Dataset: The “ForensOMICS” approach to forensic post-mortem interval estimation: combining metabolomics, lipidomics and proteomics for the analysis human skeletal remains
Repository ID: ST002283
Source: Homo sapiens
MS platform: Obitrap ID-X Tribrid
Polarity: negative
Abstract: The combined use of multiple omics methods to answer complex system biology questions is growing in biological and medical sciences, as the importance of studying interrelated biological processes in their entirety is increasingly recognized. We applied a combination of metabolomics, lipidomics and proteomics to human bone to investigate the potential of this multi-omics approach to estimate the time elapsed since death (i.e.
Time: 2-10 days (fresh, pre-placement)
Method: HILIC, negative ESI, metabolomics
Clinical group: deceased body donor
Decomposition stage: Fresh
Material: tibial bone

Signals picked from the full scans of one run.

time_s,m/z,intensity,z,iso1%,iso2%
157,626.404,4.1e4,-,-,-
157,586.358,4.1e4,-,-,-
157,414.180,3.8e4,-,-,-
157,595.405,3.6e4,-,-,-
157,735.500,3.5e4,-,-,-
157,627.406,3.4e4,-,-,-
157,542.354,3.4e4,-,-,-
157,536.235,3.3e4,-,-,-
157,654.442,3.3e4,-,-,-
157,807.426,2.8e4,-,-,-
158,482.358,4.0e4,-,-,-
158,366.086,3.7e4,-,-,-
158,711.450,3.5e4,-,-,-
158,726.478,3.5e4,-,-,-
158,466.328,3.3e4,-,-,-
158,520.373,3.2e4,-,-,-
158,598.272,3.0e4,-,-,-
158,376.260,2.8e4,-,-,-
158,390.902,2.8e4,-,-,-
158,511.348,2.7e4,-,-,-
159,416.282,9.8e4,-,-,-
159,541.352,5.3e4,-,-,-
159,405.172,8.5e4,1,29,-
159,751.607,8.4e4,1,48,-
159,386.289,8.1e4,-,-,-
159,530.284,7.2e4,1,27,-
159,409.305,6.1e4,1,38,-
159,490.298,5.7e4,-,-,-
159,688.389,5.6e4,-,-,-
159,585.486,5.1e4,-,-,-
159,709.560,4.3e4,1,40,-
159,624.431,3.2e4,-,-,-
159,613.393,3.0e4,-,-,-
159,485.067,2.9e4,-,-,-
159,688.339,2.8e4,-,-,-
159,604.384,2.8e4,1,60,-
160,454.327,7.1e4,1,27,-
160,620.352,6.0e4,-,-,-
160,373.235,4.6e4,-,-,-
160,582.386,3.2e4,-,-,-
160,488.322,2.8e4,-,-,-
160,374.905,5.1e4,-,-,-
160,538.349,3.5e4,-,-,-
160,444.298,3.3e4,-,-,-
161,367.156,7.6e4,1,25,-
161,442.892,5.1e4,-,-,-
161,550.384,3.3e4,-,-,-
161,732.155,3.1e4,-,-,-
161,731.329,2.8e4,1,44,-
162,510.879,5.3e4,-,-,-
162,471.317,4.4e4,-,-,-
162,407.290,4.1e4,-,-,-
162,730.327,3.6e4,2,50,-
162,370.159,3.1e4,-,-,-
162,401.923,2.9e4,-,-,-
162,807.152,4.4e4,-,-,-
162,731.154,4.0e4,-,-,-
162,773.376,3.9e4,-,-,-
162,389.245,3.8e4,-,-,-
162,808.152,3.7e4,1,73,-
162,662.447,2.7e4,-,-,-
163,559.344,6.1e4,1,53,-
163,772.374,4.7e4,-,-,-
163,656.882,3.7e4,-,-,-
164,656.823,3.1e4,-,-,-
164,399.274,2.9e4,-,-,-
164,531.370,2.8e4,-,-,-
165,578.866,3.5e4,-,-,-
165,650.865,3.4e4,-,-,-
165,412.121,3.0e4,1,33,-
165,697.486,3.0e4,-,-,-
165,469.911,2.8e4,-,-,-
166,530.368,8.1e4,-,-,-
166,988.985,4.1e4,-,-,-
166,374.326,3.8e4,-,-,-
167,431.188,1.0e5,-,-,-
167,473.304,9.7e4,1,33,-
167,403.322,6.7e4,1,32,-
167,521.081,6.7e4,1,36,33
167,875.527,5.7e4,1,61,-
167,675.387,5.7e4,-,-,-
167,432.190,5.2e4,-,-,-
167,543.367,3.9e4,-,-,-
167,467.237,3.5e4,-,-,-
167,983.562,3.5e4,-,-,-
167,626.318,3.4e4,-,-,-
167,650.367,2.9e4,-,-,-
167,660.398,1.2e5,-,-,-
167,399.250,1.2e5,1,24,-
167,400.280,9.8e4,1,17,-
167,553.395,7.6e4,1,34,-
167,536.197,7.5e4,1,40,-
167,630.399,7.2e4,1,58,-
167,511.348,7.1e4,-,-,-
167,648.368,6.0e4,-,-,-
167,620.324,5.2e4,-,-,-
167,688.550,4.4e4,-,-,-
167,705.583,4.4e4,-,-,-
167,944.661,4.4e4,-,-,-
167,642.434,3.4e4,-,-,-
167,681.454,3.0e4,-,-,-
168,993.591,8.0e4,1,62,-
168,484.329,8.0e4,1,37,-
168,873.512,5.3e4,-,-,-
168,423.321,5.2e4,-,-,-
168,561.377,5.0e4,1,51,-
168,558.330,4.9e4,-,-,-
168,688.310,4.9e4,1,32,-
168,596.401,4.2e4,-,-,-
168,394.306,4.0e4,-,-,-
168,376.260,3.8e4,-,-,-
168,395.242,3.6e4,-,-,-
168,914.253,3.5e4,-,-,-
169,439.282,1.2e5,-,-,-
169,483.326,1.1e5,-,-,-
169,456.342,8.1e4,-,-,-
169,482.331,7.9e4,-,-,-
169,859.533,6.2e4,1,64,-
169,512.176,5.9e4,-,-,-
169,441.279,5.6e4,-,-,-
169,874.516,5.3e4,-,-,-
169,398.289,5.0e4,-,-,-
169,712.463,4.9e4,-,-,-
169,396.257,4.8e4,-,-,-
169,475.341,4.8e4,-,-,-
169,409.289,4.8e4,-,-,-
169,423.144,4.4e4,-,-,-
169,694.472,4.2e4,1,52,-
169,453.356,4.1e4,-,-,-
169,1111.003,4.0e4,-,-,-
169,586.357,4.0e4,-,-,-
169,453.332,3.8e4,-,-,-
169,698.317,3.7e4,-,-,-
169,472.328,3.5e4,-,-,-
169,440.336,3.3e4,-,-,-
169,683.473,3.3e4,-,-,-
169,610.388,3.3e4,-,-,-
169,640.298,3.2e4,-,-,-
169,589.151,2.8e4,-,-,-
169,440.283,9.6e4,-,-,-
169,353.162,9.1e4,-,-,-
169,411.321,8.2e4,-,-,-
169,701.591,7.8e4,-,-,-
169,908.295,7.6e4,1,47,-
169,370.242,7.2e4,-,-,-
169,524.368,6.6e4,1,29,-
169,495.313,6.3e4,-,-,-
169,642.376,6.1e4,1,53,-
169,659.544,5.3e4,-,-,-
169,522.389,4.8e4,-,-,-
169,650.448,4.7e4,-,-,-
169,427.316,4.4e4,-,-,-
169,713.471,4.3e4,-,-,-
169,465.168,4.2e4,-,-,-
169,834.291,4.0e4,-,-,-
169,409.305,3.9e4,-,-,-
169,766.305,3.9e4,-,-,-
169,613.392,3.5e4,-,-,-
169,905.538,3.3e4,-,-,-
169,535.385,3.3e4,-,-,-
169,512.368,3.1e4,-,-,-
169,496.410,3.0e4,-,-,-
169,400.304,3.0e4,-,-,-
169,609.420,2.7e4,-,-,-
170,652.463,1.3e5,-,-,-
170,664.463,1.1e5,1,38,-
170,439.352,1.1e5,1,32,-
170,567.411,1.1e5,-,-,-
170,386.289,9.4e4,1,26,-
170,763.573,9.2e4,-,-,-
170,683.420,9.1e4,-,-,-
170,618.351,7.7e4,-,-,-
170,566.378,7.6e4,1,41,-
170,371.290,7.0e4,-,-,-
170,494.150,6.6e4,-,-,-
170,601.395,6.1e4,-,-,-
170,710.290,6.1e4,1,51,-
170,534.389,5.9e4,-,-,-
170,540.364,5.6e4,-,-,-
170,806.623,5.4e4,-,-,-
170,778.278,5.3e4,-,-,-
170,621.419,5.0e4,-,-,-
170,846.264,4.8e4,-,-,-
170,478.327,4.8e4,-,-,-
170,421.341,4.7e4,-,-,-
170,623.436,4.6e4,-,-,-
170,689.391,4.3e4,-,-,-
170,735.502,4.1e4,-,-,-
170,659.472,4.0e4,-,-,-
170,460.326,4.0e4,-,-,-
170,737.516,4.0e4,-,-,-
170,982.240,3.9e4,-,-,-
170,447.295,3.8e4,-,-,-
170,682.473,3.7e4,-,-,-
170,461.336,3.6e4,-,-,-
170,448.352,3.5e4,-,-,-
170,394.294,3.4e4,-,-,-
170,615.410,3.3e4,-,-,-
170,436.352,3.3e4,-,-,-
170,471.322,3.0e4,-,-,-
